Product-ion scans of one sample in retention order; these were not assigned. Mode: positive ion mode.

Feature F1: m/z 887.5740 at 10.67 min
mz,intensity
186.126,118
229.147,191
337.077,114
365.129,198
433.237,153
435.941,121
467.303,160
503.243,139
525.861,114
549.241,278
576.275,139
583.381,160
591.216,125
591.260,673
609.268,611
633.480,135
860.921,319
861.258,506
861.485,198
861.593,586
861.944,326
862.246,177
869.540,114
883.599,166
884.635,128
885.559,132
885.602,180
887.573,999

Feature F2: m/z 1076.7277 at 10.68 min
mz,intensity
87.041,144
115.074,87
150.061,55
200.115,61
229.139,57
239.165,55
258.162,63
284.168,67
320.212,61
337.104,111
545.851,55
779.019,61
822.227,65
823.521,79
840.513,59
880.311,71
918.660,65
989.178,89
1048.217,67
1052.697,71
1053.732,57
1069.394,73
1073.253,372
1073.755,166
1074.247,150
1074.425,61
1074.764,164
1076.731,999

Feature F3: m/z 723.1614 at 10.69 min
mz,intensity
81.030,60
87.041,196
203.126,92
229.145,92
315.200,83
423.249,48
533.335,51
649.402,56
663.456,84
664.463,71
685.432,999
686.437,143
690.630,48
717.364,51
719.467,92
719.502,87
719.994,214
720.489,140
720.546,60
720.629,52
720.836,60
720.979,51
721.410,65
721.468,139
721.584,163
723.163,325

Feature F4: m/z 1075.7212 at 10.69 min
mz,intensity
87.041,147
174.116,41
175.124,52
203.129,57
251.052,41
337.101,36
343.223,48
365.135,36
366.129,43
516.337,40
631.311,44
631.415,38
631.971,40
733.600,38
745.641,46
770.532,52
819.571,38
831.207,60
1019.477,38
1030.707,38
1047.728,43
1052.700,38
1053.211,165
1071.739,36
1072.278,49
1073.225,140
1073.733,278
1075.726,999

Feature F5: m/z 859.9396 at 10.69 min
mz,intensity
99.083,210
305.884,186
389.248,246
409.269,341
438.285,202
467.308,206
487.324,278
496.318,194
505.346,190
554.369,270
554.879,218
583.403,396
612.412,262
679.455,313
699.925,246
699.966,210
738.508,281
796.549,198
802.889,468
803.230,999
803.568,404
803.897,412
853.599,377
857.573,313
857.637,297
858.088,293
858.282,278
859.942,824

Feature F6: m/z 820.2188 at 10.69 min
mz,intensity
87.043,921
158.964,326
200.119,295
276.840,543
297.166,197
323.876,202
337.104,197
341.198,217
452.292,254
467.811,243
516.245,197
592.770,186
737.508,243
787.034,191
794.136,186
796.025,228
802.888,228
803.206,269
815.982,248
816.062,999
816.547,476
817.053,238
817.425,191
817.560,357
818.228,326
818.424,202
818.575,243
820.221,487

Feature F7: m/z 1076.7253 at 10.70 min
mz,intensity
81.030,62
87.042,165
90.977,56
185.084,43
200.118,52
261.169,60
337.108,44
338.114,41
417.252,41
506.222,50
802.901,59
824.553,52
930.616,49
989.683,53
1047.361,46
1047.718,69
1052.685,57
1052.736,44
1053.207,71
1053.725,91
1053.824,55
1073.247,323
1073.757,368
1074.169,63
1074.255,130
1074.736,72
1075.068,52
1076.729,999

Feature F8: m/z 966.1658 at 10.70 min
mz,intensity
99.081,206
157.125,196
184.977,143
195.114,148
264.186,129
369.218,153
467.287,158
566.117,177
624.912,129
631.705,153
727.489,167
822.068,139
875.609,153
885.113,134
923.966,172
932.131,201
943.172,139
943.653,186
961.691,148
962.149,239
962.200,129
962.337,177
962.675,249
963.189,287
963.632,139
963.678,378
964.232,172
966.167,999

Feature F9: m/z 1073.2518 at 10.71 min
mz,intensity
87.039,556
117.087,421
145.083,188
203.127,436
226.929,248
241.105,195
263.015,165
355.288,188
426.293,210
699.123,165
729.015,188
786.023,195
786.067,203
803.011,210
805.520,165
944.616,180
974.587,263
997.670,286
998.195,188
1035.041,180
1047.731,263
1052.721,563
1053.225,240
1053.699,451
1055.679,165
1069.744,218
1070.746,203
1073.244,999

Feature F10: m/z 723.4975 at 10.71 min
mz,intensity
81.028,83
87.043,175
101.068,81
117.089,102
175.127,101
200.123,71
203.131,70
229.141,134
233.175,94
234.180,76
247.828,81
296.193,75
685.436,999
686.436,239
707.451,81
719.515,80
719.995,174
720.479,206
720.529,71
720.991,72
721.511,396
721.589,92
721.847,123
723.494,338

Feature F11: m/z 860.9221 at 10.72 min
mz,intensity
99.079,32
115.079,31
117.089,46
175.129,50
331.218,37
338.239,29
351.230,36
380.241,31
389.252,32
409.266,33
447.285,35
467.810,34
496.332,43
554.380,47
612.414,42
619.404,32
728.491,32
803.221,129
803.570,51
803.908,67
853.598,67
854.617,49
857.616,37
858.310,45
858.603,29
859.080,35
859.274,213
860.933,999

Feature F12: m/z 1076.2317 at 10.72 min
mz,intensity
87.040,59
203.129,59
261.168,26
308.037,22
417.255,22
471.296,23
690.593,25
707.442,24
757.524,21
803.219,31
852.382,22
880.256,25
961.149,27
988.013,22
1010.204,26
1040.221,21
1046.694,22
1052.165,26
1052.722,62
1053.188,39
1053.726,49
1054.241,55
1073.253,165
1073.389,30
1073.742,131
1074.205,42
1074.250,66
1076.226,999

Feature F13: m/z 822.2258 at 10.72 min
mz,intensity
81.029,77
87.045,101
267.184,65
313.199,68
329.194,62
445.282,75
539.853,98
705.703,65
777.539,75
786.815,63
795.538,77
802.891,354
803.228,269
803.548,308
803.895,114
818.260,86
818.571,102
818.635,68
818.932,63
819.236,71
819.582,129
819.687,65
819.814,65
819.911,120
820.229,435
820.577,447
820.720,84
822.224,999

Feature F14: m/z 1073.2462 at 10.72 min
mz,intensity
87.042,949
200.103,280
200.120,280
203.121,280
221.148,350
232.956,280
337.097,350
365.141,290
398.210,270
417.246,300
445.118,300
465.299,290
538.331,400
589.887,380
719.543,340
725.838,410
803.559,300
804.957,340
1012.925,280
1030.940,350
1031.234,310
1052.711,819
1053.217,649
1053.737,759
1054.757,340
1069.189,340
1070.294,310
1073.250,999

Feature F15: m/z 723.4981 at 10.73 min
mz,intensity
81.033,148
87.043,402
117.092,118
186.123,82
200.122,94
203.125,149
229.138,105
233.172,107
258.159,123
313.199,118
316.201,79
341.213,100
354.232,85
365.133,150
448.339,108
597.388,92
685.249,85
685.287,111
685.433,999
686.436,493
687.447,125
719.810,105
721.390,101
721.505,327
721.574,114
721.873,108
723.496,665

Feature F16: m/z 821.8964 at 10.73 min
mz,intensity
87.042,391
108.086,203
115.074,227
175.130,232
215.147,275
271.150,222
276.839,232
285.847,241
467.817,265
563.374,198
612.422,232
725.156,265
737.176,212
786.546,217
794.505,212
802.875,492
803.219,965
803.548,574
803.911,458
804.219,222
806.897,222
818.239,275
818.581,343
819.262,338
819.569,338
819.892,922
820.047,347
820.232,999

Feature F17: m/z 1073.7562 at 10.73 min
mz,intensity
87.041,733
117.091,292
243.284,143
261.163,184
337.107,154
365.132,220
418.249,143
428.257,143
756.514,149
803.555,246
893.419,133
905.041,179
931.320,133
938.656,215
940.040,154
948.670,210
958.288,143
1000.013,133
1024.234,149
1052.719,230
1053.108,169
1053.214,230
1053.750,169
1054.247,138
1054.726,164
1068.702,210
1071.277,379
1073.742,999

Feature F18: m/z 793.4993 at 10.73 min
mz,intensity
87.042,410
99.081,924
115.073,626
130.094,403
175.132,358
228.822,559
233.180,350
248.161,514
291.228,358
325.218,365
363.922,343
380.244,514
383.258,611
384.011,335
409.265,932
438.282,596
467.304,335
467.323,365
467.802,999
496.336,335
496.832,440
505.345,492
525.347,358
554.364,440
564.390,432
748.489,358
757.499,462
791.529,388

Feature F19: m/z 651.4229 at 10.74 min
mz,intensity
279.114,28
300.201,21
322.224,26
337.048,22
337.105,999
338.104,251
339.113,21
647.430,21
647.786,24
648.092,32
648.364,35
648.445,135
648.784,30
649.100,23
649.424,99

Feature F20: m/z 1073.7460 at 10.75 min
mz,intensity
87.042,999
88.042,162
175.138,184
203.133,144
213.109,100
226.950,118
341.196,118
399.225,100
417.235,125
475.301,107
572.840,100
573.352,114
589.350,129
625.929,125
803.886,129
938.118,92
1002.714,122
1024.271,125
1052.726,181
1053.212,328
1053.696,243
1054.680,96
1069.712,100
1070.152,107
1070.659,118
1070.960,103
1071.294,140
1071.787,203

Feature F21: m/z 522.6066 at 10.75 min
mz,intensity
101.069,945
140.952,567
187.000,621
210.978,621
216.932,513
267.155,621
270.322,999
270.973,594
319.048,675
356.151,648
384.342,621
384.970,459
385.238,540
388.848,729
402.722,729
408.135,621
409.199,486
438.346,756
451.421,540
452.770,567
464.107,540
483.881,756
504.374,594
506.398,729
519.150,864
520.438,675
520.543,540
520.592,837

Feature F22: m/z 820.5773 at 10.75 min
mz,intensity
87.044,184
203.129,304
229.150,193
261.168,216
337.104,184
365.149,184
496.841,249
563.377,221
596.903,180
612.416,230
686.444,272
707.460,189
753.146,189
763.510,193
784.850,175
787.045,276
793.454,175
802.895,534
803.224,502
803.564,263
807.037,166
816.572,635
817.081,382
817.548,368
818.572,345
818.654,184
818.910,212
820.566,999

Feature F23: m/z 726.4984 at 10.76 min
mz,intensity
81.030,63
87.043,139
115.073,41
117.091,60
186.124,43
200.122,92
325.217,64
337.106,44
371.240,41
569.365,40
685.437,713
686.444,215
687.442,79
699.384,42
723.167,97
723.491,279
723.612,54
723.757,47
723.835,139
724.174,120
724.436,43
724.506,63
724.605,81
724.816,999
726.489,98

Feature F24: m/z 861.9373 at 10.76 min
mz,intensity
87.044,94
101.095,69
117.092,109
409.277,63
409.777,67
438.293,91
467.307,148
525.319,58
525.348,93
554.374,63
583.385,67
583.898,81
612.916,61
621.433,68
641.442,56
737.511,93
802.893,127
803.231,114
803.559,84
853.570,58
858.264,58
859.269,185
859.612,442
859.711,65
859.945,219
860.012,57
860.282,235
861.933,999

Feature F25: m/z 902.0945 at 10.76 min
mz,intensity
87.046,107
226.953,98
355.908,91
383.261,100
409.261,129
422.969,84
438.780,82
503.333,78
525.352,89
559.528,166
560.536,111
587.541,91
588.552,87
808.528,82
849.564,100
861.281,91
897.989,100
898.189,127
898.310,153
898.638,240
898.951,173
899.160,153
899.627,946
899.852,127
899.966,855
900.124,111
900.292,999
902.103,571

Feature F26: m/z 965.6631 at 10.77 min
mz,intensity
87.043,167
158.962,104
241.197,87
337.129,134
504.429,100
575.311,87
670.439,114
699.956,144
797.618,97
799.547,84
803.561,160
830.671,97
863.579,127
931.044,90
931.628,187
933.266,87
942.696,87
960.667,94
961.169,261
961.666,361
962.158,157
962.614,90
962.702,137
963.130,130
963.182,140
963.318,124
963.681,424
965.662,999

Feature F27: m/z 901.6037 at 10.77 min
mz,intensity
87.044,146
173.113,66
226.948,70
255.172,87
325.213,80
380.255,70
438.292,70
509.559,76
559.514,165
560.520,80
583.381,80
671.463,101
719.504,63
803.211,63
850.095,89
853.578,83
858.896,64
861.594,73
897.768,78
897.984,63
898.282,83
898.576,64
898.652,210
898.965,266
899.059,66
899.625,919
899.960,999
901.609,702

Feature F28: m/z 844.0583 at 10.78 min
mz,intensity
175.132,398
226.950,244
235.162,209
259.165,251
282.206,230
299.178,279
592.906,230
610.992,237
641.934,230
705.453,217
706.623,342
732.215,209
751.097,230
788.073,335
821.057,307
821.566,656
822.224,656
822.590,217
825.999,230
840.877,482
841.088,230
841.239,796
841.585,691
841.655,286
841.909,447
842.037,405
842.106,314
844.069,999

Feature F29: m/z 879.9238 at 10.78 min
mz,intensity
121.880,90
157.118,101
217.110,144
287.689,93
438.988,82
646.275,77
685.446,88
734.992,96
798.547,101
821.447,120
822.557,104
822.918,104
823.545,101
823.661,85
844.584,82
845.093,120
846.056,77
849.938,80
860.931,287
861.275,106
861.599,82
861.954,85
862.266,90
875.604,114
876.314,88
877.929,106
878.266,194
879.931,999

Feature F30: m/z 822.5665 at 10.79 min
mz,intensity
87.043,337
99.079,153
197.103,64
337.108,68
563.392,80
619.399,74
621.427,64
738.770,67
766.209,61
795.545,77
802.885,270
803.212,157
803.536,116
804.241,88
806.884,110
818.570,165
818.908,76
819.246,125
819.806,71
819.895,364
819.941,177
820.233,417
820.451,64
820.563,340
820.831,65
820.913,295
821.058,300
822.566,999

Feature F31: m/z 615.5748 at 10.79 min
mz,intensity
91.978,49
191.024,42
202.896,56
228.135,41
229.044,37
244.169,44
282.054,58
337.104,41
342.192,35
357.210,53
371.235,49
381.120,39
391.237,58
467.102,35
527.388,55
559.516,44
563.259,48
573.359,85
611.387,41
611.914,37
612.421,118
612.481,35
612.579,39
612.883,41
612.925,76
613.411,205
613.571,39
615.582,999

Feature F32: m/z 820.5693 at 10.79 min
mz,intensity
87.042,387
117.091,469
175.136,204
203.131,184
257.155,209
258.172,357
321.202,224
325.233,270
409.267,235
457.277,214
524.335,194
560.349,173
741.354,173
767.498,214
798.196,184
802.558,178
802.879,189
803.215,326
803.567,173
816.553,958
817.058,428
817.436,240
817.555,275
817.626,270
818.238,184
818.585,392
818.810,189
820.569,999

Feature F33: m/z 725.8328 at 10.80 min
mz,intensity
87.044,239
117.092,79
145.081,60
175.132,90
186.112,49
200.119,41
203.127,55
229.142,68
233.176,67
244.162,45
258.166,32
267.178,58
363.910,36
389.249,33
685.435,510
686.437,219
687.449,57
709.822,35
721.408,33
722.503,63
723.017,36
723.168,173
723.399,47
723.498,270
723.623,42
723.831,221
724.177,155
725.827,999

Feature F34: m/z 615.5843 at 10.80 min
mz,intensity
87.043,83
115.962,37
132.979,32
177.122,32
184.980,29
198.087,28
203.126,32
227.094,27
303.152,27
337.104,44
344.226,32
365.078,27
473.273,30
479.224,35
481.259,28
481.397,29
573.349,30
590.729,33
599.550,27
609.596,37
611.935,33
612.371,84
612.423,58
612.912,43
613.344,77
613.420,72
613.565,48
615.580,999

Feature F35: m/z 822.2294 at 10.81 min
mz,intensity
81.030,82
87.043,177
117.088,82
203.126,60
291.213,61
504.339,67
525.888,64
545.311,75
573.348,71
591.570,66
702.188,88
719.383,85
729.648,66
777.239,63
786.554,63
802.876,218
803.229,121
803.504,77
803.562,135
806.570,61
811.600,74
818.469,86
818.869,67
818.910,96
819.909,281
820.226,361
820.577,210
822.233,999

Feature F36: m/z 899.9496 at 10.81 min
mz,intensity
145.086,127
165.051,136
284.169,152
297.203,140
337.107,132
400.242,144
409.272,152
438.284,214
487.323,197
539.731,144
548.008,140
553.354,132
559.522,312
560.505,239
790.688,140
852.030,169
853.591,148
861.312,132
879.089,140
879.613,173
879.760,160
880.275,140
885.190,160
896.757,206
897.609,185
897.966,247
898.313,288
899.959,999

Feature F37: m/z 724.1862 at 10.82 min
mz,intensity
81.030,117
87.044,238
117.090,165
175.131,177
200.121,102
229.149,183
258.162,95
334.907,79
337.105,98
371.248,73
501.331,104
533.350,79
685.367,135
685.441,999
686.441,339
707.461,99
709.825,82
721.505,187
721.883,82
722.179,73
722.517,162
724.186,181

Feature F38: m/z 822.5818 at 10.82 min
mz,intensity
87.028,211
87.043,451
157.119,223
175.131,400
226.120,200
291.213,263
329.196,303
417.247,268
438.295,200
475.283,211
530.089,257
554.383,240
567.866,228
621.413,246
678.489,246
679.449,206
690.137,223
786.549,371
802.908,805
803.241,405
803.553,417
803.910,331
819.405,206
819.895,697
820.239,371
820.573,999
820.920,914
821.056,228

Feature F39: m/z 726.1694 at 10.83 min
mz,intensity
81.031,102
87.044,146
99.079,97
117.086,59
158.967,67
215.147,64
233.177,133
244.173,64
258.165,59
267.189,64
276.843,64
663.483,76
685.435,983
686.438,269
687.447,127
688.440,57
719.484,58
723.164,81
723.489,166
723.842,231
724.193,109
724.515,101
726.161,999

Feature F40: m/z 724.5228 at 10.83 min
mz,intensity
87.044,281
117.091,215
186.124,111
229.142,170
563.373,98
685.441,999
686.360,135
686.439,473
687.442,264
721.406,111
721.503,209
721.823,123
722.518,168

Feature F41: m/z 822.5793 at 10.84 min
mz,intensity
87.043,669
117.089,195
316.202,246
496.331,228
514.367,209
521.244,195
549.259,232
686.438,316
776.866,228
778.210,223
786.544,232
795.537,228
802.895,483
803.218,618
803.563,715
803.894,302
804.226,237
806.210,190
812.680,200
815.045,246
818.588,288
819.114,246
819.560,232
819.900,441
820.240,693
820.572,957
820.898,999
821.055,544

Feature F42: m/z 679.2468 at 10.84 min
mz,intensity
117.091,38
162.137,22
197.115,22
223.816,34
290.964,24
325.059,26
337.103,590
338.109,81
365.138,999
366.137,209
398.959,30
408.044,24
439.204,53
495.254,35
495.281,31
495.840,35
551.325,60
574.362,22
607.395,28
608.392,24
631.525,22
641.948,25
660.441,23
663.453,34
664.462,40
676.780,37
677.406,318
677.499,34

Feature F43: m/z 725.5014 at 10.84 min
mz,intensity
87.043,105
99.082,30
117.089,82
186.127,54
203.124,45
215.147,31
233.171,29
234.175,48
247.831,36
316.201,30
331.207,27
685.302,28
685.436,330
686.439,245
687.434,31
706.156,30
720.532,26
722.504,45
723.168,38
723.495,136
723.605,79
723.839,114
725.498,999

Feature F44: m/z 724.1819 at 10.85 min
mz,intensity
81.031,150
87.044,245
117.092,133
157.122,77
267.174,206
325.223,118
371.243,80
647.219,90
685.433,999
686.437,461
687.460,83
692.128,78
704.974,90
718.693,77
719.165,93
721.506,236
721.594,93
724.181,371

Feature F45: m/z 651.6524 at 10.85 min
mz,intensity
337.024,37
337.105,999
338.109,234
339.111,44
583.387,30
638.681,25
641.426,21
648.103,27
648.436,77
648.493,24
649.110,84
649.346,21
649.410,52

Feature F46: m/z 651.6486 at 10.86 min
mz,intensity
241.830,20
243.937,36
293.196,23
325.159,21
335.204,22
337.057,48
337.105,999
338.108,141
339.118,42
341.162,24
478.820,22
648.110,24
648.443,119
648.549,24
648.763,27
649.437,71

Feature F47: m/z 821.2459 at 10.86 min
mz,intensity
87.042,531
117.089,744
200.119,383
234.179,326
344.266,305
344.829,248
390.246,312
529.069,319
566.342,319
670.456,361
685.436,411
763.749,248
767.596,283
795.546,369
798.948,255
803.231,645
803.550,454
808.837,255
814.353,276
817.187,340
817.435,248
817.574,276
817.692,305
818.139,248
818.258,248
818.600,326
818.925,404
821.250,999

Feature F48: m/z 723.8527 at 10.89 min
mz,intensity
117.091,205
186.123,109
215.148,137
337.103,159
371.239,87
413.993,89
475.296,89
603.413,102
668.003,80
685.440,999
686.444,398
687.445,86
710.290,87
720.516,155
720.595,125
721.518,218
723.853,141

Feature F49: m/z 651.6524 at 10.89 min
mz,intensity
157.101,21
325.230,24
337.052,66
337.105,999
338.109,246
339.108,31
363.909,24
505.335,24
592.417,22
612.413,22
631.603,33
648.123,33
648.449,75
648.777,66
648.913,27
649.374,31
649.424,22
649.461,20

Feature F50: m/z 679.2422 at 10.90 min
mz,intensity
226.951,40
337.104,485
338.103,79
365.137,999
366.141,189
367.137,50
495.254,35
496.273,22
551.327,43
573.376,48
607.388,26
608.378,25
613.364,23
631.403,42
663.461,46
664.460,41
675.954,52
676.771,32
677.419,241
677.482,25

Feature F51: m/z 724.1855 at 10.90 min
mz,intensity
81.029,110
87.043,199
215.146,65
216.155,73
233.170,69
313.197,123
447.291,66
506.349,79
561.373,66
563.382,77
603.401,71
632.676,65
654.144,71
685.434,999
686.280,79
686.437,623
687.436,116
703.452,65
720.507,84
721.463,157
722.502,77
724.176,184

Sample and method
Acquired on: maXis
Study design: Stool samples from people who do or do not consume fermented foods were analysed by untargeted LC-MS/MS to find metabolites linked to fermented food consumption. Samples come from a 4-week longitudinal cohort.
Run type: blank
Title: Danone fermentation study
Keywords: fecal, fermentation, fermented foods
Accession: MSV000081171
